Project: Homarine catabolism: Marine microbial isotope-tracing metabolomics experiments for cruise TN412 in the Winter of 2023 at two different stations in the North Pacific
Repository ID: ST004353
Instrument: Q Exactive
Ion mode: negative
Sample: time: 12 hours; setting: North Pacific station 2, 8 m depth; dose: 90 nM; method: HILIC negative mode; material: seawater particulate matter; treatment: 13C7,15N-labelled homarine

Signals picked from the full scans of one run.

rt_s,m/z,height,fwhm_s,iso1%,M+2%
1005,183.067,9.9e4,9,-,-
1005,185.083,9.5e4,27,-,-
1005,115.029,8.7e4,6,-,-
1005,158.072,7.4e4,24,-,-
1005,188.094,5.1e4,25,-,-
1005,147.056,5.0e4,29,-,-
1005,148.062,4.9e4,24,-,-
1005,100.003,4.9e4,17,-,-
1006,186.078,2.6e5,20,-,-
1006,138.066,2.5e5,76,-,-
1006,172.062,2.4e5,7,-,-
1006,125.035,2.0e5,17,-,-
1006,117.020,1.2e5,11,-,-
1006,127.050,1.2e5,12,-,-
1006,137.046,8.0e4,16,-,-
1006,203.093,7.8e4,8,-,-
1006,126.030,6.4e4,7,-,-
1006,72.992,5.6e4,86,-,-
1006,164.065,5.3e4,16,-,-
1006,123.030,5.1e4,30,-,-
1006,118.004,5.0e4,36,-,-
1006,135.019,4.9e4,63,-,-
1006,177.041,4.7e4,18,-,-
1006,227.105,4.4e4,7,-,-
1006,185.046,4.2e4,41,-,-
1006,149.962,4.2e4,11,-,-
1006,197.083,4.0e4,21,-,-
1006,187.073,3.8e4,9,-,-
1007,61.027,7.1e4,34,-,-
1008,99.019,1.7e5,26,-,-
1008,97.003,5.0e4,47,-,-
1008,129.030,4.8e4,30,-,-
1008,220.084,4.3e4,16,-,-
1008,165.041,4.2e4,35,-,-
1008,242.105,3.9e4,17,-,-
1008,128.034,3.9e4,14,-,-
1009,84.044,5.0e4,20,-,-
1010,76.987,2.4e5,7,-,-
1010,139.050,1.1e5,19,-,-
1010,199.073,4.7e4,7,-,-
1010,141.066,4.6e4,8,-,-
1010,153.030,4.0e4,11,-,-
1010,232.084,3.9e4,16,-,-
1014,155.035,4.7e4,10,-,-
1014,255.100,4.4e4,27,-,-
1015,61.017,3.2e5,7,-,-
1015,72.008,6.2e4,89,-,-
1015,112.051,4.4e4,11,-,-
1015,217.073,3.9e4,6,-,-
1016,211.912,5.3e4,21,-,-
1017,61.017,3.3e5,6,-,-
1017,174.974,3.8e4,43,-,-
1018,132.983,3.8e5,104,-,-
1018,211.074,4.6e4,33,-,-
1019,229.084,4.8e4,5,-,-
1019,123.030,4.7e4,29,-,-
1019,207.088,3.8e4,15,-,-
1020,200.057,6.6e4,8,-,-
1020,162.030,5.3e4,48,-,-
1020,123.038,4.1e4,21,-,-
1020,100.003,5.7e4,36,-,-
1021,61.016,2.4e5,7,-,-
1021,61.027,6.7e4,21,-,-
1021,149.035,4.7e4,32,-,-
1022,61.001,3.3e5,25,-,-
1023,207.953,4.8e4,24,-,-
1023,190.918,4.4e4,22,-,-
1024,101.035,4.2e4,11,-,-
1024,168.077,3.9e4,42,-,-
1025,114.933,6.7e4,37,-,-
1025,107.037,6.5e4,7,-,-
1025,167.057,4.3e4,22,-,-
1026,148.112,4.2e4,9,-,-
1026,170.047,3.9e4,20,-,-
1030,129.045,4.0e4,5,-,-
1031,61.017,2.6e5,5,-,-
1031,121.059,5.0e4,39,-,-
1032,176.082,6.8e4,66,-,-
1032,61.037,4.9e4,14,-,-
1032,87.019,4.2e4,30,-,-
1032,217.073,4.1e4,16,-,-
1032,125.071,4.0e4,32,-,-
1032,112.051,3.8e4,7,-,-
1033,140.965,1.5e5,100,-,-
1033,141.030,4.5e4,21,-,-
1034,220.084,5.3e4,11,-,-
1034,117.928,1.4e5,59,-,-
1034,107.037,6.2e4,14,-,-
1034,96.044,4.1e4,8,-,-
1034,108.044,4.1e4,27,-,-
1035,134.894,6.0e4,61,-,-
1035,208.950,5.3e4,49,-,-
1035,101.035,4.7e4,18,-,-
1035,164.065,4.3e4,22,-,-
1036,73.016,5.5e4,59,-,-
1036,61.004,5.0e4,36,-,-
1037,61.036,6.2e4,34,-,-
1038,99.925,5.3e4,35,-,-
1038,96.976,4.0e4,21,-,-
1039,211.073,5.2e4,26,-,-
1039,78.918,4.9e4,30,-,-
1039,190.062,4.3e4,14,-,-
1040,93.045,5.0e4,12,-,-
1041,194.905,1.0e5,60,-,-
1041,245.914,4.5e4,11,-,-
1042,283.630,3.8e4,26,-,-
1043,97.003,4.5e4,19,-,-
1043,182.057,4.3e4,20,-,-
1043,171.138,4.1e4,35,-,-
1043,83.032,3.8e4,13,-,-
1044,214.081,1.2e5,26,-,-
1047,165.019,1.5e5,11,-,-
1047,280.906,4.9e4,56,-,-
1047,241.084,3.9e4,7,-,-
1048,209.009,3.3e5,11,13,-
1048,137.054,3.9e4,7,-,-
1049,129.030,4.4e4,22,-,-
1049,121.029,1.3e5,39,-,-
1050,192.972,8.0e4,19,-,-
1050,218.068,4.2e4,10,-,-
1051,85.028,4.4e4,16,-,-
1052,61.027,6.8e4,24,-,-
1052,245.914,4.1e4,9,-,-
1052,164.939,4.0e4,8,-,-
1055,188.094,4.6e4,40,-,-
1055,174.974,4.1e4,44,-,-
1055,168.077,3.9e4,75,-,-
1056,61.017,3.1e5,7,-,-
1056,92.013,4.1e4,30,-,-
1057,211.912,5.5e4,8,-,-
1058,61.017,3.1e5,8,-,-
1058,228.089,9.7e4,21,-,-
1058,203.057,5.3e4,30,-,-
1058,232.084,5.3e4,14,-,-
1058,241.084,4.9e4,5,-,-
1058,219.088,4.4e4,26,-,-
1058,128.034,4.1e4,57,-,-
1060,96.056,1.6e5,38,-,-
1060,108.056,1.4e5,36,-,-
1060,123.019,1.0e5,18,-,-
1060,122.071,7.2e4,29,-,-
1060,162.030,5.1e4,23,-,-
1060,137.054,4.9e4,17,-,-
1060,131.043,4.8e4,66,-,-
1060,160.070,3.8e4,7,-,-
1061,111.055,2.7e5,128,-,-
1061,98.024,2.3e5,180,-,-
1061,73.016,5.3e4,84,-,-
1061,87.019,5.1e4,54,-,-
1061,93.028,5.0e4,66,-,-
1061,124.014,4.6e4,21,-,-
1061,108.044,4.5e4,27,-,-
1061,123.038,4.5e4,51,-,-
1061,139.062,4.0e4,10,-,-
1062,134.894,1.0e5,12,-,-
1063,61.001,3.7e5,21,-,-
1063,117.928,2.1e5,19,-,-
1063,114.933,9.4e4,14,-,-
1063,118.926,6.6e4,9,-,-
1063,93.045,5.9e4,35,-,-
1063,239.105,5.6e4,29,-,-
1063,180.077,5.0e4,17,-,-
1063,226.073,4.7e4,25,-,-
1063,123.030,4.6e4,22,-,-
1063,211.073,4.5e4,51,-,-
1063,229.084,4.3e4,10,-,-
1063,242.105,3.9e4,11,-,-
1063,182.047,3.8e4,26,-,-
1064,164.082,7.9e4,59,-,-
1064,146.054,7.6e4,12,-,-
1064,61.027,6.8e4,21,-,-
1064,136.891,4.4e4,11,-,-
1064,96.044,4.2e4,20,-,-
1064,153.030,3.9e4,25,-,-
1065,121.040,3.0e5,41,-,-
1065,76.990,2.6e5,338,-,-
1065,194.905,1.5e5,19,-,-
1065,151.062,8.8e4,8,-,-
1065,99.925,8.4e4,14,-,-
1065,243.100,6.0e4,22,-,-
1065,99.055,4.9e4,16,-,-
1065,167.057,4.1e4,98,-,-
1065,164.057,4.1e4,21,-,-
1065,201.089,3.8e4,13,-,-
1065,157.011,3.8e4,12,-,-
1066,212.017,4.5e4,122,-,-
1067,169.051,6.4e4,8,-,-
1067,78.918,5.0e4,37,-,-
1067,255.100,4.7e4,21,-,-
1067,112.051,4.0e4,30,-,-
1067,119.043,3.9e4,16,-,-
1067,222.915,3.8e4,23,-,-
1068,108.019,2.9e5,68,-,-
1068,136.014,4.3e4,9,-,-
1068,137.071,4.0e4,25,-,-
1069,61.036,7.0e4,20,-,-
1070,123.067,4.0e4,11,-,-
1073,170.047,4.0e4,5,-,-
1074,256.947,7.5e4,84,-,-
1074,192.077,4.2e4,11,-,-
1075,61.017,2.9e5,5,-,-
1075,61.003,2.0e5,6,-,-
1075,190.062,5.3e4,10,-,-
1075,95.979,5.1e4,7,-,-
1075,185.046,5.1e4,39,-,-
1076,237.124,4.7e4,12,-,-
1077,188.094,4.2e4,32,-,-
1077,132.039,3.8e4,16,-,-
1079,117.020,7.3e4,7,-,-
1079,112.051,3.9e4,6,-,-
1080,135.038,4.1e4,59,-,-
1082,112.936,3.9e5,11,-,-
1082,135.944,3.8e5,67,-,-
1082,214.082,1.3e5,10,-,-
1083,61.002,1.6e5,7,-,-
1083,280.906,5.6e4,48,-,-
1085,241.084,4.3e4,33,-,-
1087,97.040,2.7e5,97,-,-
1087,111.019,2.2e5,20,-,-
1087,210.078,9.7e4,11,-,-
1087,147.030,8.0e4,19,-,-
1087,123.030,6.3e4,11,-,-
1087,243.100,6.0e4,43,-,-
1087,199.073,5.0e4,71,-,-
1087,101.034,4.8e4,113,-,-
1087,137.054,4.5e4,59,-,-
1087,170.046,4.0e4,6,-,-
1087,132.039,3.8e4,5,-,-
1087,206.068,3.7e4,7,-,-
1088,137.940,1.5e5,62,-,-
1088,125.071,3.8e4,17,-,-
1088,96.044,3.7e4,14,-,-
1089,173.977,4.0e4,34,-,-
1090,61.027,7.1e4,24,-,-
1090,99.055,3.9e4,18,-,-
1091,214.933,7.7e4,71,-,-
1091,176.057,6.5e4,8,-,-
1091,190.918,5.0e4,51,-,-
1091,61.036,5.7e4,33,-,-
1093,120.019,1.2e5,29,-,-
1093,61.004,5.8e4,11,-,-
1093,255.100,5.3e4,37,-,-
1094,72.992,5.9e4,22,-,-
1095,76.987,1.4e5,16,-,-
1096,146.046,4.1e4,26,-,-
1096,165.041,4.1e4,81,-,-
1096,137.071,4.0e4,25,-,-
1096,201.089,3.9e4,7,-,-
1098,61.017,2.7e5,14,-,-
1098,182.056,5.4e4,32,-,-
1098,229.084,4.9e4,53,-,-
1099,214.081,1.3e5,89,-,-
1099,211.912,4.9e4,9,-,-
1102,61.002,1.4e5,8,-,-
1102,274.909,4.4e4,7,-,-
1102,160.070,4.3e4,8,-,-
1103,117.019,5.8e4,6,-,-
1103,112.051,5.0e4,16,-,-
1104,230.105,6.6e4,27,-,-
1104,215.094,4.1e4,9,-,-
1104,232.084,5.2e4,17,-,-
1104,123.030,4.3e4,16,-,-
1104,164.057,3.8e4,7,-,-
1106,119.024,1.7e5,34,-,-
1106,190.062,5.0e4,5,-,-
1106,185.046,4.6e4,21,-,-
1106,146.046,3.9e4,11,-,-
1107,96.976,3.9e4,47,-,-
1108,61.027,7.2e4,38,-,-
1108,184.937,5.9e4,60,-,-
1108,125.071,3.8e4,27,-,-
1109,215.010,5.0e4,67,-,-
1109,164.065,4.0e4,35,-,-
1110,61.017,3.3e5,5,-,-
1110,198.956,7.6e4,49,-,-
1110,174.974,3.9e4,42,-,-
1111,149.035,5.1e4,35,-,-
1111,115.050,4.8e4,58,-,-
1112,134.981,1.4e5,170,-,-
1113,141.001,8.0e4,67,-,-
1113,265.911,5.2e4,7,-,-
1113,203.929,4.9e4,10,-,-
1113,314.881,3.9e4,10,-,-
1115,96.959,3.2e5,67,-,-
1116,140.046,1.3e5,111,-,-
1116,109.941,7.2e4,46,-,-
1116,135.019,5.3e4,49,-,-
1116,115.014,5.2e4,38,-,-
1116,162.030,4.7e4,23,-,-
1116,222.915,4.7e4,15,-,-
1116,218.104,4.3e4,8,-,-
1116,96.019,4.3e4,11,-,-
1117,117.020,7.6e4,7,-,-
1117,145.097,5.9e4,23,-,-
1117,148.112,3.9e4,29,-,-
1117,219.088,3.9e4,23,-,-
1120,78.918,4.6e4,38,-,-
1122,97.040,2.4e5,10,-,-
1122,168.041,3.8e4,7,-,-
1122,153.030,3.7e4,9,-,-
1123,107.037,7.3e4,26,-,-
1123,72.992,5.2e4,12,-,-
1123,119.035,5.1e4,47,-,-
1124,116.034,5.7e4,17,-,-
1124,61.037,4.9e4,11,-,-
1125,99.925,4.3e4,45,-,-
1125,241.085,4.0e4,9,-,-
1126,178.073,5.3e4,7,-,-
1126,146.024,4.4e4,28,-,-
1126,222.915,4.2e4,15,-,-
1126,201.089,4.0e4,7,-,-
1126,139.062,3.9e4,7,-,-
1128,190.918,4.2e4,31,-,-
1129,61.017,3.5e5,7,-,-
1130,253.903,6.1e4,5,-,-
1130,211.912,5.8e4,12,-,-
1131,85.040,6.0e4,45,-,-
1132,238.949,6.3e4,28,-,-
1134,241.923,5.1e4,6,-,-
1134,280.906,4.4e4,16,-,-
1135,173.977,3.9e4,41,-,-
1136,203.928,4.4e4,14,-,-
1139,76.987,2.5e5,6,-,-
1139,150.030,1.3e5,5,-,-
1139,117.020,9.0e4,7,-,-
1139,107.037,7.9e4,8,-,-
1139,125.071,4.2e4,18,-,-
1139,226.074,3.8e4,4,-,-
1140,141.066,5.9e4,44,-,-
1140,165.041,4.4e4,21,-,-
1141,212.132,5.0e4,154,-,-
1143,61.017,3.3e5,10,-,-
1143,138.019,5.4e4,17,-,-
1143,61.026,4.2e4,10,-,-
1143,146.046,4.2e4,10,-,-
1144,121.028,1.1e5,11,-,-
1144,260.861,9.3e4,12,-,-
1144,61.036,6.5e4,51,-,-
1144,276.839,4.8e4,9,-,-
1145,138.931,1.6e5,14,-,-
1146,240.896,4.0e4,6,-,-
1146,167.927,3.9e4,15,-,-
1147,78.958,1.7e5,13,-,-
1147,300.854,8.6e4,15,-,-
1147,260.874,8.2e4,14,-,-
1147,146.920,6.0e4,9,-,-
1148,61.004,6.7e4,59,-,-
1148,318.852,4.9e4,8,-,-
1151,278.872,5.7e4,11,-,-
1151,78.918,3.9e4,18,-,-
1151,168.077,3.9e4,41,-,-
1151,125.071,3.8e4,21,-,-
1152,61.001,2.0e5,8,-,-
1152,164.065,4.3e4,15,-,-
1153,134.960,3.8e4,18,-,-
1156,89.013,1.8e5,28,-,-
1156,117.020,7.8e4,14,-,-
1156,230.105,5.3e4,89,-,-
1156,229.084,5.2e4,24,-,-
1157,61.027,7.5e4,12,-,-
1157,107.037,6.5e4,12,-,-
1157,190.062,4.9e4,18,-,-
1157,134.894,4.5e4,7,-,-
1160,123.055,3.7e5,12,-,-
1160,155.035,6.7e4,37,-,-
1160,165.041,5.7e4,20,-,-
1160,80.916,5.6e4,14,-,-
1160,241.085,4.9e4,17,-,-
1160,98.966,4.7e4,25,-,-
1160,148.112,4.3e4,15,-,-
1160,92.013,4.3e4,21,-,-
1160,187.073,4.2e4,9,-,-
1160,239.105,3.8e4,18,-,-
1161,76.987,2.5e5,4,-,-
1161,93.028,4.9e4,25,-,-
1161,171.138,4.7e4,11,-,-
1161,255.100,4.6e4,7,-,-
1161,212.017,3.8e4,61,-,-
1162,61.017,3.3e5,7,-,-
1162,119.035,5.8e4,24,-,-
1162,124.059,4.1e4,10,-,-
1162,114.933,4.1e4,18,-,-
1162,242.105,3.8e4,29,-,-
1163,117.091,6.6e4,5,-,-
1166,241.923,4.4e4,7,-,-
1167,141.066,5.2e4,65,-,-
1167,199.073,4.9e4,9,-,-
1167,189.041,4.1e4,22,-,-
1168,96.044,5.0e4,42,-,-
1168,137.071,4.5e4,28,-,-
1168,217.073,4.2e4,22,-,-
1169,173.104,1.3e5,18,-,-
1169,174.974,4.4e4,50,-,-
1170,253.903,5.1e4,29,-,-
1170,211.073,4.5e4,10,-,-
1171,61.027,6.9e4,40,-,-
1171,219.088,5.5e4,56,-,-
1171,131.043,4.7e4,29,-,-
1171,146.024,4.7e4,20,-,-
1171,129.045,3.9e4,9,-,-
